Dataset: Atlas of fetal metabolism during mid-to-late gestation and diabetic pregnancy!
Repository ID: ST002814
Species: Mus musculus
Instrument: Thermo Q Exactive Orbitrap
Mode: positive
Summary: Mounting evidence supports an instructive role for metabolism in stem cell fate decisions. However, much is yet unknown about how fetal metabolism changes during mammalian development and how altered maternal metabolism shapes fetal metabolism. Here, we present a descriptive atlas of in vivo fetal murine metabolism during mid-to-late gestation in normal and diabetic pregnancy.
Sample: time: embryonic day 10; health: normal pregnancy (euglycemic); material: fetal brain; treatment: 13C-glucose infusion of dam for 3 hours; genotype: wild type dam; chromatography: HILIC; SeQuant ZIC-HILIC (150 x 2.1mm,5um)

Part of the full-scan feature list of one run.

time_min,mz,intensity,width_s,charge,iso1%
3.61,220.1534,1.1e5,55,-,-
3.61,114.0549,6.2e4,26,-,-
3.61,182.0559,3.2e4,45,-,-
3.61,98.0234,2.4e4,45,-,-
3.61,346.0728,2.0e4,42,-,-
3.61,127.0155,1.9e4,35,-,-
3.67,90.0555,7.1e4,42,-,-
3.67,355.1717,5.8e4,23,-,-
3.67,220.2012,5.5e4,22,-,-
3.67,136.0785,4.5e4,16,-,-
3.67,128.0707,3.5e4,74,-,-
3.67,136.0562,2.7e4,20,-,-
3.67,192.0864,2.4e4,55,-,-
3.67,139.0717,2.2e4,29,-,-
3.67,255.1445,2.0e4,35,-,-
3.67,178.0354,1.8e4,61,-,-
3.67,236.1125,1.7e4,58,-,-
3.67,427.1540,1.4e4,29,-,-
3.67,272.1494,9.5e3,20,-,-
3.72,220.0839,1.1e5,45,-,-
3.72,137.0589,6.9e4,32,-,-
3.72,111.0555,5.4e4,301,-,-
3.72,178.0531,4.4e4,39,-,-
3.72,135.0755,4.2e4,42,-,-
3.72,146.1174,3.3e4,55,-,-
3.72,276.1260,3.2e4,55,-,-
3.72,347.1489,2.9e4,39,-,-
3.72,145.0688,2.8e4,48,-,-
3.72,182.1022,2.7e4,71,-,-
3.72,175.1076,2.1e4,58,-,-
3.72,391.9597,1.7e4,58,-,-
3.72,246.1444,1.4e4,55,-,-
3.72,215.1024,1.4e4,80,-,-
3.72,113.0599,1.3e4,58,-,-
3.72,272.2772,1.2e4,45,-,-
3.72,246.0970,1.2e4,23,-,-
3.78,258.1696,1.8e5,20,1,15
3.78,215.1389,9.5e4,58,-,-
3.78,136.1040,4.0e4,26,-,-
3.78,213.0520,3.8e4,39,-,-
3.78,234.9820,3.6e4,32,-,-
3.78,171.0762,2.7e4,58,-,-
3.78,180.0864,2.4e4,51,-,-
3.78,136.0431,2.3e4,20,-,-
3.78,212.0545,2.2e4,23,-,-
3.78,152.0566,2.0e4,42,-,-
3.78,156.0653,1.8e4,48,-,-
3.78,182.0480,1.7e4,42,-,-
3.78,242.1577,1.6e4,77,-,-
3.78,185.0578,1.6e4,29,-,-
3.78,277.1987,1.5e4,106,-,-
3.78,235.1175,1.2e4,36,-,-
3.83,210.1335,1.5e5,39,1,10
3.83,168.0322,6.9e4,32,-,-
3.83,333.1751,5.9e4,35,-,-
3.83,142.0862,5.6e4,140,-,-
3.83,136.0793,4.0e4,26,-,-
3.83,114.0347,3.8e4,19,-,-
3.83,114.0796,3.5e4,32,-,-
3.83,114.0988,3.3e4,29,-,-
3.83,115.0868,2.6e4,19,-,-
3.83,218.0543,1.5e4,29,-,-
3.83,218.2246,1.5e4,32,-,-
3.83,208.0636,1.2e4,19,-,-
3.83,401.1011,1.2e4,22,-,-
3.88,144.0654,2.4e5,48,-,-
3.88,166.0726,1.9e5,16,1,13
3.88,166.0775,5.1e4,35,-,-
3.88,325.1534,4.2e4,32,-,-
3.88,186.0759,2.7e4,55,-,-
3.88,199.1563,2.4e4,22,-,-
3.88,401.2467,2.2e4,112,-,-
3.88,136.0490,1.9e4,64,-,-
3.88,173.0920,1.4e4,55,-,-
3.88,192.1672,1.4e4,42,-,-
3.88,211.9962,1.4e4,16,-,-
3.94,114.0552,1.7e5,19,1,9
3.94,385.1961,1.3e5,26,1,23
3.94,200.2371,1.3e5,35,1,14
3.94,276.1800,1.3e5,48,1,16
3.94,212.0145,9.4e4,48,-,-
3.94,115.0634,2.8e4,39,-,-
3.94,152.0375,2.7e4,35,-,-
3.94,181.0526,2.2e4,35,-,-
3.94,446.0693,2.1e4,29,-,-
3.94,416.0270,2.0e4,144,-,-
3.94,126.0662,1.9e4,67,-,-
3.94,169.0857,1.6e4,58,-,-
3.94,303.1331,1.5e4,39,-,-
3.94,227.2115,1.2e4,80,-,-
3.99,166.0303,1.9e5,29,-,-
3.99,166.0645,1.5e5,19,1,21
3.99,166.0788,1.4e5,25,-,-
3.99,226.0819,1.4e5,35,1,10
3.99,237.0865,1.3e5,23,-,-
3.99,148.1331,1.3e5,22,-,-
3.99,166.0918,1.1e5,16,-,-
3.99,212.0624,1.0e5,61,-,-
3.99,166.0557,4.6e4,26,-,-
3.99,447.3573,4.3e4,19,-,-
3.99,212.1145,3.3e4,42,-,-
3.99,302.1381,2.8e4,64,-,-
3.99,253.0927,2.6e4,35,-,-
3.99,288.0911,2.4e4,25,-,-
3.99,120.1158,2.3e4,25,-,-
3.99,143.1178,1.7e4,38,-,-
3.99,269.1491,1.7e4,29,-,-
3.99,254.1229,1.7e4,29,-,-
3.99,213.1595,1.6e4,93,-,-
3.99,259.0686,1.4e4,22,-,-
3.99,117.0660,1.4e4,32,-,-
4.04,180.0323,1.8e5,32,1,7
4.04,331.1644,1.2e5,22,-,-
4.04,298.1140,1.2e5,38,1,16
4.04,241.1541,1.1e5,202,-,-
4.04,188.0679,9.0e4,32,-,-
4.04,526.2175,8.6e4,29,1,33
4.04,167.0832,6.8e4,22,-,-
4.04,119.0701,6.8e4,19,-,-
4.04,210.0501,6.3e4,32,-,-
4.04,103.0546,6.0e4,25,-,-
4.04,149.0807,5.8e4,42,-,-
4.04,149.0596,5.8e4,29,-,-
4.04,190.0861,3.8e4,22,-,-
4.04,131.0492,3.8e4,25,-,-
4.04,212.1084,3.2e4,71,-,-
4.04,336.1915,3.2e4,35,-,-
4.04,244.0631,2.9e4,26,-,-
4.04,212.1488,2.9e4,45,-,-
4.04,212.0526,2.8e4,45,-,-
4.04,324.1282,2.5e4,35,-,-
4.04,472.1807,2.4e4,22,-,-
4.04,212.0730,2.3e4,71,-,-
4.04,421.1367,1.7e4,25,-,-
4.04,158.0964,1.7e4,61,-,-
4.04,548.2952,1.4e4,19,-,-
4.04,174.1275,1.3e4,42,-,-
4.04,225.1343,1.3e4,84,-,-
4.04,306.1806,1.2e4,35,-,-
4.10,166.0619,2.1e5,13,1,14
4.10,166.1094,1.9e5,19,1,16
4.10,166.0729,1.7e5,25,-,-
4.10,114.0552,1.6e5,25,1,9
4.10,404.2172,1.1e5,29,1,26
4.10,166.0573,5.6e4,22,-,-
4.10,166.1161,4.0e4,35,-,-
4.10,120.0950,2.9e4,25,-,-
4.10,198.1334,2.9e4,35,-,-
4.10,150.0761,2.5e4,35,-,-
4.10,137.0972,2.4e4,25,-,-
4.10,218.1023,2.4e4,25,-,-
4.10,207.1128,2.0e4,16,-,-
4.10,400.1601,1.9e4,25,-,-
4.10,356.1541,1.8e4,22,-,-
4.10,294.1540,1.8e4,38,-,-
4.10,77.0385,1.7e4,13,-,-
4.10,169.1334,1.6e4,83,-,-
4.10,394.1882,1.6e4,77,-,-
4.10,172.1098,1.0e4,28,-,-
4.15,212.1284,1.2e5,67,-,-
4.15,166.0803,9.6e4,22,-,-
4.15,302.1591,7.5e4,16,-,-
4.15,270.1541,7.1e4,32,-,-
4.15,137.0375,3.3e4,22,-,-
4.15,257.0843,3.1e4,22,-,-
4.15,406.1324,3.1e4,16,-,-
4.15,328.1764,2.9e4,22,-,-
4.15,167.0321,2.8e4,22,-,-
4.15,329.0836,2.3e4,38,-,-
4.15,120.0459,2.3e4,28,-,-
4.15,210.1136,1.5e4,25,-,-
4.15,154.0855,1.5e4,35,-,-
4.15,104.0596,1.5e4,57,-,-
4.20,166.1113,1.4e5,16,1,21
4.20,159.0626,1.4e5,29,-,-
4.20,258.0806,1.4e5,25,-,-
4.20,166.0277,1.2e5,32,-,-
4.20,252.1245,7.4e4,22,-,-
4.20,101.0601,7.3e4,25,-,-
4.20,298.1663,6.7e4,25,-,-
4.20,281.1397,6.5e4,25,-,-
4.20,227.1385,4.1e4,48,-,-
4.20,200.1279,4.0e4,48,-,-
4.20,446.2182,3.4e4,13,-,-
4.20,166.0498,2.8e4,32,-,-
4.20,168.1228,2.1e4,38,-,-
4.20,384.2026,1.7e4,16,-,-
4.20,167.0371,1.7e4,19,-,-
4.20,131.0703,1.6e4,25,-,-
4.20,104.0825,1.4e4,64,-,-
4.20,216.1229,1.2e4,58,-,-
4.20,185.0919,1.1e4,22,-,-
4.26,164.0374,6.9e4,32,-,-
4.26,364.0918,4.2e4,35,-,-
4.26,254.1397,3.9e4,19,-,-
4.26,255.1343,3.9e4,22,-,-
4.26,152.0704,2.7e4,54,-,-
4.26,212.1374,2.5e4,128,-,-
4.26,251.1280,2.2e4,19,-,-
4.26,365.2061,1.9e4,119,-,-
4.26,139.0977,1.5e4,13,-,-
4.26,280.1433,1.3e4,19,-,-
4.31,129.1024,6.7e4,19,-,-
4.31,174.0758,5.8e4,35,-,-
4.31,137.1229,3.3e4,22,-,-
4.31,302.1244,1.8e4,16,-,-
4.36,137.0457,2.0e5,45,1,10
4.36,212.0592,9.6e4,38,-,-
4.36,361.1384,8.3e4,48,1,24
4.36,176.0916,3.7e4,140,-,-
4.36,85.0276,3.6e4,13,-,-
4.36,253.1287,3.5e4,41,-,-
4.36,412.2338,3.0e4,22,-,-
4.36,350.1437,2.9e4,32,-,-
4.36,372.1481,2.7e4,23,-,-
4.36,367.1020,2.6e4,35,-,-
4.36,366.0986,1.9e4,26,-,-
4.36,154.0498,1.4e4,51,-,-
4.42,132.1417,2.4e5,16,-,-
4.42,298.1854,2.3e5,23,1,12
4.42,268.1749,1.7e5,19,-,-
4.42,193.0945,1.6e5,77,-,-
4.42,262.1644,1.5e5,41,1,14
4.42,212.1750,9.6e4,26,-,-
4.42,492.2330,8.9e4,16,1,23
4.42,212.1032,7.2e4,77,-,-
4.42,212.1116,6.3e4,19,-,-
4.42,365.0953,4.1e4,32,-,-
4.42,205.1203,3.8e4,9,-,-
4.42,239.1017,2.4e4,29,-,-
4.42,297.1802,2.0e4,13,-,-
4.42,144.0553,1.9e4,19,-,-
4.42,137.0266,1.9e4,22,-,-
4.42,140.0705,1.7e4,22,-,-
4.42,122.0602,1.4e4,22,-,-
4.42,338.3408,1.2e4,13,-,-
4.42,81.0453,1.2e4,35,-,-
4.47,200.1757,2.1e5,19,-,-
4.47,206.0946,8.5e4,19,-,-
4.47,231.1076,6.6e4,32,-,-
4.47,158.0810,5.6e4,150,-,-
4.47,268.1399,5.4e4,29,-,-
4.47,205.1573,5.3e4,13,-,-
4.47,176.0656,4.7e4,29,-,-
4.47,173.1283,4.3e4,35,-,-
4.47,573.1726,4.0e4,38,1,37
4.47,326.1803,2.4e4,19,-,-
4.47,256.0961,2.2e4,29,-,-
4.47,384.0669,2.1e4,32,-,-
4.47,438.1955,2.1e4,16,-,-
4.47,302.2065,1.9e4,19,-,-
4.47,201.1230,1.9e4,35,-,-
4.47,216.0660,1.3e4,35,-,-
4.52,132.0626,2.1e5,41,1,9
4.52,217.0679,1.9e5,29,-,-
4.52,197.1130,1.4e5,16,-,-
4.52,132.1060,1.1e5,39,-,-
4.52,133.0991,1.0e5,38,-,-
4.52,231.0736,8.5e4,29,-,-
4.52,204.0799,6.0e4,26,-,-
4.52,192.0652,5.9e4,29,-,-
4.52,204.0857,5.8e4,29,-,-
4.52,210.0788,3.9e4,42,-,-
4.52,420.1789,3.3e4,26,-,-
4.52,263.1959,2.8e4,22,-,-
4.52,144.0837,1.9e4,26,-,-
4.52,133.0885,1.9e4,26,-,-
4.52,117.1388,1.9e4,19,-,-
4.52,144.1472,1.8e4,22,-,-
4.52,97.9917,1.3e4,16,-,-
4.58,204.1307,2.3e5,32,1,22
4.58,168.0765,1.7e5,32,-,-
4.58,370.2328,1.7e5,38,1,21
4.58,132.0959,1.7e5,35,-,-
4.58,204.2032,1.5e5,35,-,-
4.58,206.0497,1.5e5,29,-,-
4.58,206.1637,1.4e5,26,-,-
4.58,205.1208,1.4e5,16,-,-
4.58,76.0763,1.3e5,32,-,-
4.58,126.0775,1.2e5,25,-,-
4.58,219.0970,1.1e5,42,1,26
4.58,183.1854,1.1e5,32,-,-
4.58,204.1384,9.5e4,29,-,-
4.58,204.1014,7.3e4,16,-,-
4.58,132.0816,7.3e4,26,-,-
4.58,132.0946,7.3e4,26,-,-
4.58,205.0475,7.0e4,64,-,-
4.58,209.0684,6.0e4,77,-,-
4.58,132.1106,5.2e4,42,-,-
4.58,514.3112,5.0e4,29,-,-
4.58,206.0906,4.6e4,16,-,-
4.58,198.0870,3.9e4,35,-,-
4.58,121.0361,3.9e4,16,-,-
4.58,413.3725,3.4e4,29,-,-
4.58,147.0560,2.8e4,29,-,-
4.58,350.1913,2.8e4,25,-,-
4.58,100.1117,2.7e4,48,-,-
4.58,601.3326,2.2e4,38,-,-
4.58,146.0599,2.2e4,13,-,-
4.58,165.0861,2.2e4,13,-,-
4.58,334.2217,2.0e4,26,-,-
4.58,210.0868,1.8e4,16,-,-
4.58,231.1430,1.7e4,122,-,-
4.58,171.0997,1.7e4,35,-,-
4.58,171.0523,1.6e4,32,-,-
4.63,85.0282,1.4e5,35,-,-
4.63,127.1231,9.9e4,19,-,-
4.63,119.0834,6.7e4,10,-,-
4.63,102.0665,6.3e4,32,-,-
4.63,342.3106,6.1e4,29,-,-
4.63,241.0790,5.3e4,32,-,-
4.63,122.0691,4.9e4,26,-,-
4.63,445.1637,4.8e4,83,-,-
4.63,307.0925,2.5e4,19,-,-
4.63,444.2690,1.8e4,35,-,-
4.63,321.0414,1.5e4,22,-,-
4.63,383.2039,1.3e4,22,-,-
4.68,192.1592,2.5e5,13,-,-
4.68,132.1070,1.7e5,38,-,-
4.68,132.0966,1.7e5,39,-,-
4.68,132.0977,1.3e5,29,-,-
4.68,206.2069,1.3e5,32,-,-
4.68,204.1626,1.1e5,29,-,-
4.68,204.1356,9.0e4,35,-,-
4.68,132.1228,8.0e4,35,-,-
4.68,186.1599,7.6e4,19,-,-
4.68,204.1050,7.3e4,25,-,-
4.68,145.0493,6.4e4,35,-,-
4.68,205.2031,5.7e4,35,-,-
4.68,222.1072,4.6e4,38,-,-
4.68,121.0575,3.9e4,19,-,-
4.68,206.1699,3.8e4,22,-,-
4.68,208.1905,3.5e4,195,-,-
4.68,201.1595,2.3e4,70,-,-
4.74,206.0977,1.5e5,25,-,-
4.74,186.1123,1.1e5,32,-,-
4.74,206.1585,5.6e4,19,-,-
4.74,134.1085,5.4e4,42,-,-
4.74,101.0713,3.6e4,193,-,-
4.74,201.1958,3.4e4,16,-,-
4.74,259.1032,2.7e4,38,-,-
4.74,354.2842,2.2e4,138,-,-
4.79,190.0820,6.5e4,29,-,-
4.79,319.0536,3.5e4,26,-,-
4.79,193.1544,3.3e4,16,-,-
4.79,107.9670,3.0e4,13,-,-
4.79,274.1754,3.0e4,67,-,-
4.79,207.1243,2.6e4,83,-,-
4.79,132.0907,2.6e4,51,-,-
4.79,413.1397,1.8e4,32,-,-
4.79,252.0476,1.7e4,45,-,-
4.84,118.0765,1.7e5,16,-,-
4.84,130.0498,1.5e5,54,-,-
4.84,206.2095,7.9e4,10,-,-
4.84,150.0382,7.6e4,26,-,-
4.84,321.2012,5.4e4,16,-,-
4.84,150.0761,4.8e4,38,-,-
4.84,207.1264,3.1e4,26,-,-
4.90,235.1647,2.3e5,26,1,14
4.90,164.0916,8.0e4,70,-,-
4.90,150.0631,6.3e4,26,-,-
4.90,176.1391,6.2e4,32,-,-
4.90,268.1033,6.2e4,35,-,-
4.90,127.0613,5.1e4,29,-,-
4.90,392.1473,3.8e4,35,-,-
4.90,288.1909,3.7e4,29,-,-
4.90,291.0691,3.5e4,22,-,-
4.90,676.2068,3.5e4,48,-,-
4.90,165.1132,2.9e4,80,-,-
4.90,320.1803,2.7e4,19,-,-
4.90,195.1219,2.0e4,51,-,-
4.95,118.0673,2.5e5,22,-,-
4.95,118.0781,1.9e5,32,-,-
4.95,189.0867,1.9e5,35,-,-
4.95,118.0932,1.7e5,38,-,-
4.95,151.0577,1.2e5,26,-,-
4.95,119.0548,6.0e4,26,-,-
4.95,172.0399,6.0e4,19,-,-
4.95,269.0873,5.4e4,32,-,-
4.95,102.0552,5.1e4,19,-,-
4.95,211.0685,5.0e4,22,-,-
4.95,388.1886,4.9e4,35,-,-
4.95,252.1621,4.4e4,29,-,-
4.95,194.0219,3.9e4,26,-,-
4.95,127.0728,3.4e4,26,-,-
4.95,141.0657,2.6e4,38,-,-
4.95,91.2859,2.5e4,42,-,-
4.95,320.1631,2.2e4,16,-,-
4.95,491.2514,2.0e4,19,-,-
4.95,159.0762,1.9e4,80,-,-
4.95,184.0601,1.8e4,32,-,-
5.00,104.0531,2.1e5,29,-,-
5.00,150.0100,1.8e5,19,-,-
5.00,150.0523,1.4e5,26,-,-
5.00,154.0717,9.6e4,35,-,-
5.00,187.1074,7.8e4,35,-,-
5.00,150.0786,7.7e4,26,-,-
5.00,151.0553,6.3e4,29,-,-
5.00,153.0681,4.3e4,29,-,-
5.00,134.0760,3.3e4,13,-,-
